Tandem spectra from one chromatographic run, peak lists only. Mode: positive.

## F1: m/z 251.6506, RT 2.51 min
-----
241.1077 15,
235.0951 17,
232.1198 12,
227.0898 30,
212.9857 10,
210.9489 22,
207.0971 11,
194.9713 12,
176.9594 9,
175.0899 36,
166.0307 17,
158.0591 9,
157.1009 12,
156.0451 9,
150.9359 13,
136.0378 17,
134.9600 15,
129.0642 70,
120.0410 28,
116.9448 11,
116.0302 10,
115.0467 10,
112.0471 13,
110.0293 100,
98.9315 17,
86.0495 78,
84.0339 42,
70.0144 28
-----

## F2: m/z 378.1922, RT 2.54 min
-----
298.0806 4,
280.1195 16,
279.1161 100,
249.0778 9,
235.1215 16,
233.1064 3,
222.0808 3,
221.0799 22,
204.0492 3,
200.9927 3,
197.1018 6,
182.0526 6,
176.0520 8,
173.0970 3,
169.1028 8,
166.0299 3,
165.0233 4,
137.0419 8,
136.0379 89,
129.0645 10,
120.0419 4,
119.0091 3,
116.0306 16,
110.0296 19,
86.0493 6,
84.0330 4,
72.0305 7,
70.0138 29
-----

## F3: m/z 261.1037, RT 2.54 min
-----
261.1041 6,
200.9907 18,
185.9652 8,
182.9784 6,
156.9937 7,
155.0494 14,
154.0406 20,
152.9742 16,
137.0425 6,
136.0391 57,
134.9597 18,
129.0642 19,
120.0418 100,
119.0100 7,
116.9462 18,
116.0309 16,
113.0297 8,
112.0436 6,
110.0297 14,
107.0063 54,
103.0105 10,
98.9316 29,
98.0147 10,
91.0090 7,
86.0494 19,
84.0334 22,
72.0304 19,
70.0142 11
-----

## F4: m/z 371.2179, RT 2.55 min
-----
371.2173 2,
295.1487 9,
240.1134 5,
229.1327 2,
222.0979 3,
199.0816 3,
197.1385 2,
155.0489 5,
137.0425 7,
136.0393 100,
132.0638 3,
130.0665 3,
129.0647 34,
127.0484 4,
120.0422 3,
119.0097 6,
110.0294 5,
91.0089 2,
86.0496 11,
84.0332 13,
83.9971 3,
70.0145 4
-----

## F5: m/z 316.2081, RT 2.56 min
-----
300.1549 7,
227.0944 4,
218.1326 3,
217.1299 26,
212.9866 4,
199.1177 11,
194.9729 5,
173.0981 14,
172.1226 10,
171.1187 100,
169.1021 4,
156.0443 3,
149.0254 11,
136.0396 7,
134.9593 3,
129.0648 13,
120.0411 5,
118.0469 8,
116.9451 3,
116.0300 4,
110.0295 8,
104.9904 3,
98.9320 3,
86.0493 12,
84.0332 8,
73.0339 4,
72.0301 99,
70.0139 6
-----

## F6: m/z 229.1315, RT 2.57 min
-----
229.1313 5,
170.0316 2,
168.0494 6,
159.0621 3,
158.0640 16,
157.0551 2,
156.0472 4,
146.0242 3,
143.0384 9,
142.0311 3,
136.0400 4,
132.0455 4,
130.0265 7,
129.0643 6,
120.0423 5,
116.0306 3,
112.0477 2,
110.0292 11,
86.0489 10,
84.0334 9,
71.0170 6,
70.0138 100
-----

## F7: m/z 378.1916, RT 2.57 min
-----
298.0806 6,
280.1207 13,
279.1163 100,
249.0775 5,
245.1058 5,
235.1213 9,
233.1047 4,
221.0794 16,
215.1164 4,
197.1006 7,
182.0514 11,
176.0526 6,
171.1196 5,
169.1037 8,
159.0588 4,
158.0623 4,
156.0441 5,
137.0388 6,
136.0368 82,
129.0646 18,
120.0408 9,
116.0303 14,
110.0297 20,
98.0161 4,
86.0499 13,
84.0332 9,
72.0298 11,
70.0140 34
-----

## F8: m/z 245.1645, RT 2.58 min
-----
214.0597 5,
202.0580 4,
200.9908 8,
186.8982 4,
185.9657 8,
182.9765 6,
181.0688 7,
160.0409 5,
158.0645 5,
156.0461 5,
145.0487 4,
144.0451 34,
132.0635 5,
132.0441 5,
130.0664 5,
130.0491 8,
130.0273 17,
129.0629 12,
123.0558 4,
120.0414 35,
112.0435 4,
110.0295 22,
103.0099 5,
92.9999 4,
86.0492 100,
84.0333 28,
70.0127 8,
69.0182 9
-----

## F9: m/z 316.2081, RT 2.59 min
-----
300.1558 8,
227.0940 7,
217.1302 23,
212.9850 8,
199.1170 11,
194.9729 10,
176.9581 5,
173.0984 22,
172.1221 8,
171.1187 86,
159.0802 17,
156.0436 6,
149.0260 18,
147.0773 5,
136.0399 7,
134.9598 6,
129.0643 21,
128.0692 5,
120.0408 9,
118.0466 9,
116.0302 7,
110.0292 15,
104.9897 6,
98.9314 7,
86.0495 38,
84.0336 17,
72.0302 100,
70.0137 16
-----

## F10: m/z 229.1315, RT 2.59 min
-----
227.1159 14,
199.1196 5,
181.0686 13,
170.0337 10,
168.0489 11,
159.0607 6,
158.0633 43,
156.0467 7,
154.0318 5,
153.0697 10,
144.0462 5,
143.0377 11,
136.0760 5,
132.0446 8,
130.0283 14,
129.0644 13,
125.0325 26,
120.0409 11,
118.0244 6,
114.0511 5,
114.0149 10,
110.0297 22,
91.0077 7,
86.0489 16,
86.0129 8,
84.0334 17,
70.0139 100,
67.9977 5
-----

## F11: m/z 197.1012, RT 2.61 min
-----
197.1012 13,
173.9546 13,
170.9869 7,
169.1034 13,
168.9481 25,
155.0459 7,
154.0408 32,
152.9744 42,
150.9349 100,
148.9360 7,
138.0296 8,
134.9586 41,
132.9209 41,
124.0730 16,
120.0417 31,
116.9460 61,
110.0282 20,
108.9165 14,
103.0124 9,
100.0323 7,
98.9316 64,
98.0167 11,
90.9026 9,
86.0484 7,
84.0332 25,
72.8860 12,
72.0302 6,
70.0129 21
-----

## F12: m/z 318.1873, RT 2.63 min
-----
231.1471 2,
187.0794 3,
173.0984 18,
160.0837 9,
159.0803 100,
132.0648 2,
128.0690 2,
114.0506 15,
87.0085 4,
86.0495 14,
72.0301 15
-----

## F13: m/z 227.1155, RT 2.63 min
-----
227.1154 84,
199.1177 27,
181.0665 51,
170.0376 34,
168.0489 23,
163.0905 14,
158.0645 70,
156.0486 15,
154.0335 22,
153.1051 36,
149.0740 15,
143.0378 48,
137.0713 26,
136.0754 36,
136.0390 30,
135.0298 15,
130.0277 27,
125.0324 100,
120.0410 22,
114.0503 42,
114.0140 32,
112.0454 14,
110.0304 33,
91.0080 24,
86.0497 40,
86.0134 72,
84.0338 43,
70.0139 78
-----

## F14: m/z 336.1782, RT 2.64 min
-----
276.1487 8,
233.1412 4,
227.0786 4,
219.1257 4,
215.9608 12,
197.9462 9,
189.0934 5,
179.9358 5,
174.1005 3,
173.0975 10,
157.1014 7,
156.0441 8,
155.0844 3,
142.0512 6,
141.0658 4,
136.0387 8,
130.0492 3,
129.0644 24,
128.0681 3,
121.0448 9,
120.0410 100,
112.0451 4,
110.0302 24,
86.0492 29,
84.0330 16,
83.9955 4,
72.0298 6,
70.0138 7
-----

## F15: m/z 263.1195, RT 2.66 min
-----
121.0445 10,
120.0413 100,
116.0305 24,
110.0301 2,
103.0112 14,
70.0137 11
-----

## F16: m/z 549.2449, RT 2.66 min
-----
509.2426 16,
466.2342 9,
452.2199 21,
375.1040 10,
353.1454 28,
351.1649 10,
263.1201 17,
260.0688 11,
252.0875 20,
242.0549 34,
239.0912 16,
219.0568 13,
215.1132 14,
203.0402 44,
201.0985 10,
185.0271 49,
175.0410 100,
157.0284 18,
145.0255 13,
136.0384 10,
130.0118 26,
129.0644 17,
129.0275 12,
116.0306 79,
110.0298 35,
86.0497 10,
72.0303 10,
70.0141 13
-----

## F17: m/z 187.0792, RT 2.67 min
-----
170.0518 2,
152.1110 6,
144.0485 2,
143.0395 2,
138.9832 5,
130.0291 2,
129.0646 12,
118.0232 3,
115.0139 2,
96.0359 2,
87.0545 2,
86.0491 24,
85.0348 5,
84.0336 100,
69.0183 4
-----

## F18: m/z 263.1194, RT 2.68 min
-----
121.0448 8,
120.0413 100,
116.0301 21,
103.0115 11,
70.0140 19
-----

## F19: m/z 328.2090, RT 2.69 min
-----
328.2091 3,
231.1469 11,
230.1348 9,
229.1318 79,
216.1161 6,
215.1138 31,
211.1191 10,
210.9470 3,
197.1015 3,
185.1356 6,
184.1242 10,
183.1204 100,
169.1023 4,
156.0436 3,
137.0437 2,
136.0393 32,
129.0647 8,
120.0414 12,
119.0099 3,
116.0303 10,
114.0507 3,
110.0304 8,
98.0152 2,
86.0495 36,
84.0328 8,
72.0300 7,
71.0173 5,
70.0138 70
-----

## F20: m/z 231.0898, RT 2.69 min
-----
196.0470 3,
184.0675 4,
183.0630 30,
182.0710 12,
181.0681 100,
170.0639 3,
169.0537 4,
168.0493 20,
167.0414 4,
159.0671 9,
158.0638 83,
157.0551 9,
156.0480 10,
154.0311 8,
153.0683 12,
146.0253 8,
144.0446 10,
143.0382 30,
130.0277 13,
129.0648 3,
125.0326 49,
118.0254 4,
117.0168 3,
115.0140 3,
110.0291 6,
86.0489 4,
84.0333 7,
70.0142 9
-----

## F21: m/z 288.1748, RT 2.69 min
-----
189.0945 4,
185.0748 5,
181.0682 4,
175.0892 9,
170.0292 7,
159.0601 9,
158.0627 9,
157.0667 6,
156.0449 5,
144.0452 7,
143.0825 17,
136.0409 11,
132.0644 13,
132.0428 4,
130.0661 13,
130.0277 7,
129.0643 100,
125.0333 4,
120.0414 15,
115.0454 5,
114.0146 4,
112.0457 8,
110.0306 27,
95.0172 4,
86.0494 41,
84.0333 22,
72.0300 37,
70.0136 16
-----

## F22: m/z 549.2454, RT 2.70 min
-----
547.2856 40,
427.2562 46,
305.1350 33,
263.1187 32,
257.1086 35,
215.1125 28,
203.0398 40,
201.0966 43,
187.0789 35,
183.1208 34,
175.0406 80,
173.0970 34,
171.0455 37,
159.0563 26,
156.0450 31,
155.0489 47,
143.0840 56,
143.0476 28,
136.0395 47,
130.0116 31,
129.0639 100,
120.0414 31,
116.0301 46,
110.0295 57,
86.0492 61,
86.0122 27,
84.0326 26,
70.0141 26
-----

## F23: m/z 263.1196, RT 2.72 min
-----
200.9905 3,
121.0446 9,
120.0412 100,
116.0299 21,
110.0299 3,
103.0108 12,
84.0332 3,
70.0139 18
-----

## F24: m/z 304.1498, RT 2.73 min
-----
208.0714 6,
205.0701 6,
189.0459 8,
188.0427 65,
170.0293 20,
162.0593 7,
160.0625 9,
159.0594 100,
158.0635 15,
146.0251 24,
144.0455 43,
143.0816 6,
143.0367 4,
142.0306 10,
136.0394 5,
133.0468 5,
132.0650 5,
132.0437 46,
130.0273 18,
129.0646 12,
120.0420 11,
118.0270 5,
112.0349 30,
110.0302 16,
86.0496 14,
84.0335 11,
72.0299 14,
70.0136 7
-----

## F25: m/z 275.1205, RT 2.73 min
-----
255.0909 9,
195.0635 8,
194.9720 14,
176.9596 10,
175.0891 19,
159.0601 11,
158.0572 11,
156.0446 9,
152.9733 9,
150.9354 19,
147.0562 7,
146.0241 9,
136.0371 11,
134.9588 13,
132.0436 55,
130.0280 17,
129.0645 39,
120.0409 65,
116.9457 14,
112.0473 10,
110.0302 58,
105.0270 13,
103.0103 18,
98.9324 22,
86.0493 35,
84.0326 31,
83.9962 11,
70.0136 100
-----

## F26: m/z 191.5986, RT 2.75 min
-----
178.1055 8,
111.0326 6,
110.0297 100,
95.0151 4,
92.9995 9,
86.0493 10,
83.0125 11
-----

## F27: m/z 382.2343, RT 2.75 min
-----
272.1400 7,
270.1446 6,
269.1421 35,
251.1306 27,
235.1021 6,
234.1017 21,
223.1313 30,
223.0857 16,
215.1135 13,
178.1034 22,
178.0573 5,
173.0971 6,
166.0300 20,
156.0436 9,
155.0484 16,
143.0833 6,
138.0297 5,
137.0421 5,
136.0394 59,
129.0643 14,
127.0488 13,
120.0411 25,
116.0303 6,
111.0315 7,
110.0297 100,
86.0495 19,
84.0335 8,
70.0136 10
-----

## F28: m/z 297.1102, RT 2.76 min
-----
276.1470 4,
271.1570 2,
249.1029 3,
203.0922 2,
194.9730 3,
175.0574 2,
173.0973 3,
166.0553 5,
158.0607 2,
156.0426 2,
137.0424 11,
136.0392 100,
130.0272 2,
129.0644 5,
128.0674 2,
120.0413 25,
119.0094 17,
118.0243 3,
112.0460 3,
110.0301 9,
104.0099 10,
103.0117 2,
98.9314 4,
91.0086 14,
86.0494 7,
84.0338 5,
70.0138 4,
60.9571 2
-----

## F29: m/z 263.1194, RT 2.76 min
-----
200.9920 29,
190.0959 18,
185.9663 16,
182.9771 10,
170.0298 7,
157.0679 7,
156.9967 5,
156.0442 7,
137.0415 7,
136.0385 57,
130.0460 5,
130.0271 7,
129.0645 16,
121.0450 7,
120.0407 100,
119.0096 12,
118.0259 5,
116.0313 11,
112.0427 8,
110.0301 27,
108.0096 6,
107.0072 41,
103.0100 18,
98.9314 5,
91.0080 10,
86.0491 13,
84.0329 29,
70.0138 20
-----

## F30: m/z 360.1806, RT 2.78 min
-----
360.1798 13,
264.1224 14,
263.1198 100,
247.0923 5,
218.1132 4,
217.1094 16,
213.0992 5,
201.0992 3,
185.1370 4,
183.1189 3,
166.0557 4,
159.0587 4,
150.0259 3,
143.0822 9,
136.0381 5,
132.0644 5,
129.0643 17,
127.0486 3,
126.0171 5,
121.0440 3,
120.0409 33,
116.0300 13,
110.0298 10,
98.0157 8,
86.0488 22,
84.0330 9,
72.0303 5,
70.0138 40
-----

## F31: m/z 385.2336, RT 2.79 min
-----
272.1417 22,
269.1382 6,
229.1304 8,
216.1157 13,
215.1143 100,
201.0988 6,
183.1209 7,
177.0734 15,
175.0872 9,
173.0980 7,
171.0811 8,
169.1024 15,
156.0476 8,
155.0481 63,
143.0832 11,
137.0415 8,
136.0400 30,
130.0471 7,
129.0643 34,
127.0485 64,
120.0409 44,
116.0284 6,
110.0293 46,
86.0497 46,
84.0332 23,
83.9965 6,
72.0295 7,
70.0138 30
-----

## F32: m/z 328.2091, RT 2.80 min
-----
231.1480 11,
230.1355 2,
229.1320 20,
215.1140 4,
210.9459 3,
197.1015 13,
185.1369 4,
183.1208 10,
170.1059 10,
169.1029 100,
137.0426 2,
136.0394 27,
132.0642 3,
129.0648 6,
120.0408 8,
119.0097 4,
110.0296 8,
91.0080 3,
86.0496 14,
84.0330 4,
72.0300 14,
71.0175 2,
70.0138 74
-----

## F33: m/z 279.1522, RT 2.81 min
-----
204.1120 4,
171.0815 3,
166.0559 4,
137.0417 2,
136.0391 25,
129.0647 6,
121.0446 9,
120.0414 100,
119.0101 3,
116.9464 2,
110.0297 4,
108.0109 2,
107.0068 15,
103.0116 9,
98.9316 4,
91.0091 3,
86.0491 37,
84.0337 5,
83.9971 3
-----

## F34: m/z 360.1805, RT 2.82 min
-----
360.1857 5,
312.1742 2,
264.1246 4,
263.1201 30,
230.1355 12,
229.1313 100,
229.0789 3,
217.1090 11,
215.1124 3,
213.0997 11,
201.0794 12,
200.1137 2,
183.1205 5,
181.0683 4,
153.0687 13,
143.0834 3,
141.0664 3,
136.0380 4,
132.0647 3,
129.0641 8,
120.0412 23,
116.0303 8,
110.0294 5,
104.0097 23,
98.0154 4,
86.0495 14,
84.0325 5,
70.0136 36
-----

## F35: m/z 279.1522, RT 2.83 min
-----
204.1123 3,
194.9725 2,
171.0829 3,
166.0550 8,
136.0396 18,
134.9589 2,
129.0643 8,
121.0443 9,
120.0414 100,
119.0092 3,
116.9463 4,
110.0294 3,
107.0073 10,
103.0105 9,
98.9311 4,
91.0085 3,
87.0528 3,
86.0495 50,
84.0331 5,
83.9969 4,
69.0193 2
-----

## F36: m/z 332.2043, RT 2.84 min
-----
201.0969 2,
174.1014 9,
173.0982 100,
171.1182 2,
132.0647 3,
128.0690 16,
120.0409 3,
105.0232 2,
87.0534 3,
87.0080 2,
86.0494 46,
72.0301 2
-----

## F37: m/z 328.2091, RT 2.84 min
-----
231.1462 8,
229.1306 6,
210.9476 6,
197.0997 3,
185.1341 10,
183.1218 11,
182.0536 4,
173.0983 67,
171.1186 23,
170.1045 4,
170.0296 4,
169.1031 27,
165.0229 6,
137.0431 3,
136.0384 31,
132.0647 8,
129.0646 17,
128.0690 12,
121.0443 11,
120.0411 100,
119.0104 6,
110.0295 15,
105.0236 4,
103.0115 8,
86.0494 75,
84.0331 9,
72.0300 33,
70.0139 29
-----

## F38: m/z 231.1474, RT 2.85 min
-----
214.0593 3,
191.0554 3,
186.1022 4,
184.0846 7,
169.0577 7,
168.0463 7,
167.0405 3,
166.9504 10,
158.0631 12,
156.0466 8,
154.0327 6,
150.9365 9,
148.9351 7,
143.0395 4,
139.0504 3,
132.9222 10,
132.0646 8,
130.0273 8,
129.0650 5,
120.0408 13,
117.0178 3,
110.0294 11,
87.0549 8,
86.0492 100,
84.0345 19,
72.0299 91,
70.0129 10,
69.0184 5
-----

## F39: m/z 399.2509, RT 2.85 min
-----
288.1872 5,
286.1581 3,
230.1355 12,
229.1318 100,
213.0983 6,
211.1202 4,
185.1351 6,
183.1198 12,
175.0877 5,
171.0821 6,
169.1042 6,
169.0678 5,
159.0602 3,
157.1000 3,
157.0735 3,
156.0450 3,
143.0824 26,
141.0670 5,
136.0399 6,
129.0644 14,
120.0412 11,
116.0307 5,
112.0444 3,
110.0301 12,
86.0495 17,
84.0332 6,
72.0310 7,
70.0143 29
-----

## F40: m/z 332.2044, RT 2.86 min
-----
201.0983 3,
194.9731 2,
174.1016 9,
173.0984 100,
149.0255 2,
132.0648 3,
129.0678 3,
128.0691 17,
120.0417 4,
110.0292 2,
87.0531 3,
87.0085 3,
86.0496 51,
72.0303 4
-----

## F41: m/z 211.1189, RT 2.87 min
-----
211.1186 39,
194.0900 2,
184.1217 5,
183.1208 33,
166.0929 3,
155.1217 18,
155.0444 7,
154.0401 100,
153.0324 14,
139.0952 3,
138.0916 37,
137.0343 4,
127.0490 4,
126.0395 4,
125.0314 3,
114.0508 14,
111.9859 4,
110.0319 3,
98.0159 27,
86.0489 21,
70.0137 24,
69.0178 2
-----

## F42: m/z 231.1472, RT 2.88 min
-----
210.9496 12,
192.9355 16,
172.0395 7,
168.9493 8,
168.0485 20,
167.0408 8,
159.0629 7,
158.0639 15,
154.0326 16,
150.9339 29,
148.9407 7,
143.0365 14,
136.0356 6,
133.9150 7,
132.9199 12,
132.0650 16,
132.0438 12,
130.0281 6,
129.0650 16,
120.0408 18,
110.0302 27,
104.9936 9,
98.0170 8,
86.0498 100,
84.0331 32,
80.9957 7,
72.0297 72,
70.0136 14
-----

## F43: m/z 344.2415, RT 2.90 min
-----
231.1474 11,
230.1354 5,
229.1316 36,
227.1519 3,
200.1578 4,
199.1539 31,
187.1162 5,
183.1202 4,
87.0530 6,
86.0494 100,
70.0141 8
-----

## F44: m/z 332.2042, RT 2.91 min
-----
245.1629 3,
219.1095 16,
212.9858 5,
210.9475 2,
201.0972 7,
194.9727 5,
176.9577 3,
174.1015 10,
173.0983 100,
157.0444 2,
149.0258 9,
136.0396 3,
132.0652 17,
130.0284 3,
129.0668 6,
128.0692 14,
120.0409 7,
110.0289 7,
104.9909 3,
98.9318 3,
87.0524 4,
87.0086 4,
86.0495 58,
84.0331 6,
70.0149 2
-----

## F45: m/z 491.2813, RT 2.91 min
-----
342.1529 3,
280.1562 10,
280.1192 17,
279.1527 42,
279.1162 100,
263.1195 15,
245.0967 5,
217.1071 3,
213.1328 3,
213.1003 3,
211.1189 3,
201.0964 6,
197.1021 3,
185.1359 20,
182.0522 5,
173.0993 3,
166.0546 11,
159.0579 3,
136.0388 7,
132.0641 4,
129.0639 9,
121.0448 5,
120.0409 56,
110.0300 7,
86.0492 25,
84.0332 3,
72.0300 5,
70.0139 17
-----

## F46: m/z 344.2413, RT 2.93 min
-----
342.2271 2,
245.1647 11,
233.1263 5,
231.1479 10,
230.1359 4,
229.1322 32,
227.1512 3,
211.1195 11,
200.1568 3,
199.1541 26,
187.1160 8,
184.1234 11,
183.1205 91,
142.0875 3,
132.0647 5,
129.0645 2,
114.0506 2,
110.0298 3,
87.0531 7,
86.0494 100,
71.0174 2,
70.0138 37,
69.0183 2
-----

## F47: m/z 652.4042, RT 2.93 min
-----
652.4031 2,
441.2474 3,
440.2441 11,
409.2721 5,
381.2770 2,
311.2010 3,
310.1981 14,
245.1103 14,
244.1082 100,
227.0793 3,
213.1351 13,
197.1014 10,
185.1359 7,
169.1025 13,
147.0418 10,
86.0492 2,
70.0137 4
-----

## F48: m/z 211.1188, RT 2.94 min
-----
211.1191 100,
209.1035 2,
195.0637 5,
194.0927 5,
184.1232 2,
183.1201 35,
167.1235 6,
166.0911 12,
165.1064 3,
155.1216 11,
155.0460 5,
154.0403 58,
153.0319 8,
139.0945 6,
138.0917 59,
127.0475 5,
126.0899 2,
119.0207 6,
114.0502 26,
110.0293 7,
109.0331 2,
104.9912 2,
98.0158 32,
94.0201 2,
86.0499 11,
83.0137 2,
71.9936 8,
70.0139 45
-----

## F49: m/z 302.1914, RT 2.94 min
-----
212.0482 2,
211.1203 3,
200.0841 2,
196.9867 2,
188.0400 5,
183.0614 3,
171.0802 5,
170.0279 4,
167.0619 2,
159.0584 3,
156.0449 2,
147.0745 4,
144.0874 8,
144.0438 2,
143.0827 100,
142.0867 3,
132.0643 13,
130.0282 5,
129.0654 7,
120.0409 9,
110.0296 14,
87.0518 6,
86.0492 82,
84.0331 7,
72.0299 2,
70.0140 3,
69.0178 3
-----

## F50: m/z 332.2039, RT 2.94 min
-----
293.1085 5,
219.1106 31,
215.9610 5,
212.9862 6,
210.9472 8,
201.0969 12,
194.9733 12,
176.9597 4,
174.1026 9,
173.0979 94,
159.0584 5,
158.0600 5,
156.0444 6,
149.0257 25,
137.0427 16,
136.0395 23,
132.0641 30,
132.0450 5,
130.0277 7,
129.0649 8,
128.0695 12,
120.0414 17,
116.9459 5,
110.0294 10,
98.9324 7,
86.0492 100,
84.0329 9,
70.0131 5
-----

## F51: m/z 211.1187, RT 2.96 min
-----
211.1192 100,
209.1042 6,
195.0650 5,
194.0912 7,
184.1221 4,
183.1209 29,
167.1246 3,
166.0900 6,
156.1050 3,
155.1208 13,
155.0456 4,
154.0404 59,
153.0320 12,
139.0954 4,
138.0913 68,
127.0486 12,
125.0319 5,
122.0458 2,
115.0539 3,
114.0505 49,
110.0215 5,
98.0154 53,
96.0363 3,
86.0493 12,
84.0339 2,
71.9927 11,
71.0170 4,
70.0138 53
-----

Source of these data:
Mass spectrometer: impact HD
Study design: Four DSMZ bacterial strains were cultured in four DSMZ media at two temperatures and extracted with methanol or water by C18 SPE. The exometabolome was profiled by LC-MS/MS to validate the predicted ngercheumicin nonribosomal peptide cluster of Photobacterium galatheae.
Run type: medium control
Setting: growth temperature 28 C
Medium: DSMZ medium 830
Extract: methanol
Data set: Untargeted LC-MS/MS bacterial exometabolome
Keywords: Natural products
